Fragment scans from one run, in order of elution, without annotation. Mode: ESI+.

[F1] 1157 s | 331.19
60-100%: [313.1289]
5-25%: [247.0772 267.2567 271.2014 285.2572 287.2383 295.0902 314.1892]
0-5%: [191.0644 203.1746 253.1727 273.1400 275.2480 288.9768 298.9223 303.1221]

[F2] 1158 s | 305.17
60-100%: [287.1125]
5-25%: [231.1188 245.1487 259.1336 261.0620 269.0767 276.9641 288.1457]
0-5%: [145.1108 186.9841 189.1000 205.1460 212.1846 219.0851 272.9394 275.1592 286.2143]

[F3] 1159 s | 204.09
60-100%: [185.9384]
25-60%: [125.9716 167.9730]
5-25%: [138.1027 144.0806 162.1300 176.0860 187.0721 188.9434]
0-5%: [158.1773]

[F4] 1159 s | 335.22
60-100%: [317.1470]
5-25%: [271.0790 275.0695 281.1452 289.1779 299.0839 318.2778]
0-5%: [257.1565 290.1310 303.0778]

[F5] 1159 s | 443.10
60-100%: [397.2248 425.1911]
25-60%: [398.2134 424.2290]
5-25%: [222.0134 279.1373 297.2058 315.2523 316.1213 361.1999 379.2221 381.3073 383.3688 399.3581 406.3540 407.2368]
0-5%: [287.1511 298.0942 310.8885 337.3490 347.2008 357.1565 380.0674 389.2607 396.1667 401.2183 426.3737]

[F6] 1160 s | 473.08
60-100%: [455.1536]
25-60%: [315.0175 427.0513 437.1413 445.0525 454.1113]
5-25%: [209.0217 225.1755 249.0411 281.1839 297.1262 327.1024 345.1637 409.2445 411.2452 419.3256 428.2748 429.1443 430.3954 436.2565 456.1478]
0-5%: [222.9622 309.1487 309.9962 385.1649 410.0641 412.1397 431.1982]

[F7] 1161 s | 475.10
60-100%: [457.0683]
25-60%: [439.2393 456.2133]
5-25%: [347.1235 411.1566 429.1887 431.2851 458.1015]
0-5%: [315.2130 348.0337 415.1519 428.0971 430.1800 438.2446]

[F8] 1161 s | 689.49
60-100%: [671.1791]
25-60%: [562.2014 627.4241 645.1108 653.4605 672.1868]
5-25%: [269.9088 277.2966 311.3875 322.1372 385.1619 403.2976 410.9855 439.3629 488.9502 509.0557 561.3964 563.3124 616.5526 618.0865 625.6602 633.0637 644.3710 646.2993 656.8248 657.4147 658.5626 659.1375]

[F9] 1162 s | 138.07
60-100%: [96.0233]
25-60%: [109.9634]
5-25%: [68.9869 120.0177]

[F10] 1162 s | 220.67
60-100%: [202.0507 203.0297]
25-60%: [175.1318 193.0136]
5-25%: [150.0122 159.2090 161.1001 162.0518 164.1337 165.0964 174.1241 176.1626 177.1163 178.0850 179.0945 184.0589 185.0463 191.9718 199.9295 204.1516 205.1269 209.1287]
0-5%: [132.9992 135.9951 136.9500 147.1148 148.9581 205.9854]

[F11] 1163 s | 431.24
60-100%: [413.1362]
5-25%: [384.8426 385.3869 386.0558 395.2274 412.2513]
0-5%: [303.1734 311.2220 349.1286 367.1782 369.2691 373.0760 377.1811 387.1016 401.1428 414.2906]

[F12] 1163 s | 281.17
60-100%: [263.1068]
5-25%: [221.1948 235.0643 238.9997 245.1522 253.0547 264.1728]
0-5%: [174.9541 179.0126 207.1046 225.2039 236.1925 237.1514 240.1889 249.0068]

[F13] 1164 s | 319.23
60-100%: [301.1136]
5-25%: [255.1287 259.0390 273.0112 283.1823 291.1012]
0-5%: [205.1840 219.1170 235.1885 245.1573 261.0900 265.1958 275.1588 302.1674]

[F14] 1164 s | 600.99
60-100%: [583.1570]
25-60%: [454.9212 565.2189 581.9669 582.5341]
5-25%: [257.1647 341.4197 441.1036 473.1829 475.3940 483.3516 495.0790 520.4156 535.2652 538.2474 540.7903 555.1526 556.9901 564.4105 570.0627 584.0756 591.7131]
0-5%: [327.2646 369.1305 385.9031 529.2964 537.0678 568.3369]

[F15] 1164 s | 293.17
60-100%: [275.1024]
5-25%: [217.0894 219.1116 220.1703 229.2168 236.9931 247.1088 249.1878 251.0827 257.1332 265.0574 274.1876 276.0631]
0-5%: [147.1520 157.1594 175.0554 189.1634 207.0775 231.1211 232.9327 234.2366 235.1243 263.1869]

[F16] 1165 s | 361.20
60-100%: [343.0768]
5-25%: [216.1212 297.1202 299.2599 301.0988 315.0970 315.9756 317.1665 318.1220 325.1115 331.2745 332.9494 342.2558]
0-5%: [191.2204 233.1043 234.0959 283.2755 301.9043 303.2369 305.0734 325.9850]

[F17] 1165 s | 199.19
60-100%: [180.9941]
25-60%: [157.0728 171.1044 182.0976]
5-25%: [69.0279 80.9677 82.0425 82.9508 84.0275 93.0438 96.0060 96.8644 97.9698 99.8807 109.8420 111.0474 112.0227 117.0560 121.0042 121.9423 127.9532 139.9613 143.0776 152.9311 158.0240 163.1263 171.9483 184.2232]

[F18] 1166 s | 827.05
60-100%: [808.8833]
25-60%: [765.0186 765.5897 780.3075 789.7488 791.3854 796.2809 808.1408]
5-25%: [330.9105 384.4348 419.4823 565.7462 600.8736 611.2557 647.3358 677.4684 694.0611 698.6230 706.3335 713.1978 728.4089 738.4847 767.2853 774.6064 782.3996 782.9344 790.2647 811.1688]

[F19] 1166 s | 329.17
60-100%: [311.0490]
25-60%: [245.0838 252.9379 293.1855]
5-25%: [174.8617 176.9588 201.0881 217.0355 241.1074 250.8881 269.0817 283.0980 285.1523 312.3055]
0-5%: [98.8629 243.1262 255.1697 267.1209 272.9753 287.3578 297.1875 299.3620 310.1314]

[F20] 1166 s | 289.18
60-100%: [271.0752]
25-60%: [243.1305]
5-25%: [229.2018 244.1702 247.1571 253.2132 261.1802 272.1023]
0-5%: [148.9818 150.8562 201.1001 211.0791 245.1788]

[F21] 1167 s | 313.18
60-100%: [295.0748]
25-60%: [229.0914 266.9991]
5-25%: [225.0709 239.1609 251.1746 253.1045 257.1572 269.0443 271.2151 277.1470 281.0512 285.1703 296.0947]
0-5%: [149.0708 185.1367 211.1031 215.1967 249.2832 283.2976 299.1757]

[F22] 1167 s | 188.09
60-100%: [170.0203]
25-60%: [125.9198]
5-25%: [85.9329 141.9452 143.1167 145.0842 146.0575 156.1126 160.0803 171.2173]
0-5%: [109.0539 129.0834 152.0982 157.9202]

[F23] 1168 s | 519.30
60-100%: [501.1057]
5-25%: [391.3005 431.2285 458.8933 465.1518 473.2021 483.1459 489.0538 502.1037]
0-5%: [261.1538 265.1268 301.1660 349.0538 400.2196 436.0230 453.0161 455.3713 456.0686 457.2679 461.0777 473.7417 474.3005 475.2158 476.2745 502.9552]

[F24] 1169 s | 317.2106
60-100%: [299.1933]
5-25%: [188.9397 243.1416 257.1747 261.2061 263.1689 271.1510 281.1522 289.0308]
0-5%: [162.9917 175.1368 201.1456 215.1520 217.0989 239.2613 255.2197 259.1410 273.1147 275.1293 285.2008]

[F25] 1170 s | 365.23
60-100%: [347.1224]
5-25%: [236.9467 301.2437 303.0941 305.1501 319.1211 321.1517 329.2171 346.2921 348.1914]
0-5%: [219.1270 259.2079 265.1635 320.0138 333.2140 335.3438]

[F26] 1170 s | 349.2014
60-100%: [331.1315]
5-25%: [245.0731 285.1683 289.1573 303.1589 313.1426 332.0777]
0-5%: [287.2251 321.1828]

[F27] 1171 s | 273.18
60-100%: [255.0976]
5-25%: [133.0669 167.0344 213.1488 227.2016 229.1048 231.0773 237.1655 245.1918 256.0905]
0-5%: [173.0717 197.0836 199.0942 200.8679 215.1501 217.1062 241.0396]

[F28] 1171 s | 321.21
60-100%: [303.0952]
5-25%: [261.1209 275.1022 277.1627 285.1489]
0-5%: [257.1669 293.1124]

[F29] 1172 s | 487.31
60-100%: [469.0949]
25-60%: [451.2127]
5-25%: [359.1123 360.2248 405.2807 423.0135 427.1992 429.2031 441.3095 442.2164 443.1879 459.2852 470.0749]
0-5%: [424.9979]

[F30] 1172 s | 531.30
60-100%: [513.1502]
5-25%: [385.2592 403.1803 404.0793 449.2414 459.1885 467.0957 468.1824 469.2461 470.9783 472.3781 486.1915 487.3960 495.2122 496.2105 502.5950 514.0408]
0-5%: [194.1019 205.1577 241.2900 360.1237 373.2866 393.0211 395.2749 397.3300 443.0551 484.8455 493.1276]

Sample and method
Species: Spheciospongia vesparium
Mass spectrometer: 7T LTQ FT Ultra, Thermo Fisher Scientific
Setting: near-shore hard bottom reef
Method: reverse phase LC, positive ESI, FT-ICR
Material: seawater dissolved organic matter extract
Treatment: inhalant reef water
Data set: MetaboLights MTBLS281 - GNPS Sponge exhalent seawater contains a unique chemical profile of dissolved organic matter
